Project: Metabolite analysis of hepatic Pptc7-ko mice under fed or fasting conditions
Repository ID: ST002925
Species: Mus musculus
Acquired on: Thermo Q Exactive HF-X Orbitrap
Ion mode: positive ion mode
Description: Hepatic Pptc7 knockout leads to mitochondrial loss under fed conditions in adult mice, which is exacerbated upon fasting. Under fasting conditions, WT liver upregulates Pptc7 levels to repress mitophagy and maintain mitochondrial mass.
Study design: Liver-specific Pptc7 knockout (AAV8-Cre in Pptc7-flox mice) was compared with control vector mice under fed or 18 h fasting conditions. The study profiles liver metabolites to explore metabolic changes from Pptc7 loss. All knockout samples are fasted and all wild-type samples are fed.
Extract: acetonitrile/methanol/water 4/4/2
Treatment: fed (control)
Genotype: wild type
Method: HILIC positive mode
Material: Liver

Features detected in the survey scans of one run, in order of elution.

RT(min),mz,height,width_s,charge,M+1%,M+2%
11.10,752.5010,1.0e6,4,1,50,13
11.10,70.0658,5.0e5,6,-,-,-
11.10,276.1191,3.3e5,6,-,-,-
11.10,168.0322,2.7e5,3,-,-,-
11.10,188.0554,2.6e5,6,-,-,-
11.10,115.0869,2.6e5,7,-,-,-
11.12,151.1441,1.5e6,5,1,6,-
11.12,72.0451,8.7e5,4,-,-,-
11.12,216.0631,3.7e5,4,-,-,-
11.12,199.1076,3.2e5,5,-,-,-
11.12,504.2588,2.8e5,4,-,-,-
11.12,98.0582,2.7e5,7,-,-,-
11.13,198.0848,8.6e5,3,-,-,-
11.13,191.0661,4.3e5,7,-,-,-
11.13,227.0639,3.5e5,5,-,-,-
11.14,250.1107,4.6e5,5,-,-,-
11.14,203.1026,1.6e6,5,1,10,-
11.14,142.0499,2.6e5,6,-,-,-
11.16,173.0921,1.2e6,7,1,9,-
11.16,235.0924,4.6e5,6,-,-,-
11.17,444.0315,1.2e6,4,1,10,-
11.17,347.0250,1.0e6,4,-,-,-
11.17,590.0890,6.2e5,4,1,25,-
11.17,118.4013,5.0e5,4,-,-,-
11.17,369.0069,4.4e5,4,-,-,-
11.17,693.0423,3.2e5,3,-,-,-
11.18,649.0790,3.0e6,3,1,24,5
11.18,82.0657,2.1e6,4,1,6,-
11.18,128.0707,1.9e6,4,1,7,-
11.18,97.0289,1.7e6,5,-,-,-
11.18,119.0835,1.4e6,4,-,-,-
11.18,671.0611,1.3e6,3,1,19,-
11.18,220.1543,1.0e6,6,1,11,-
11.18,198.0890,6.2e5,4,-,-,-
11.18,80.0501,6.2e5,6,-,-,-
11.18,69.0342,5.2e5,4,-,-,-
11.18,117.7732,4.7e5,4,-,-,-
11.18,271.1651,4.2e5,4,-,-,-
11.18,242.1150,3.2e5,4,-,-,-
11.18,342.0696,2.7e5,4,-,-,-
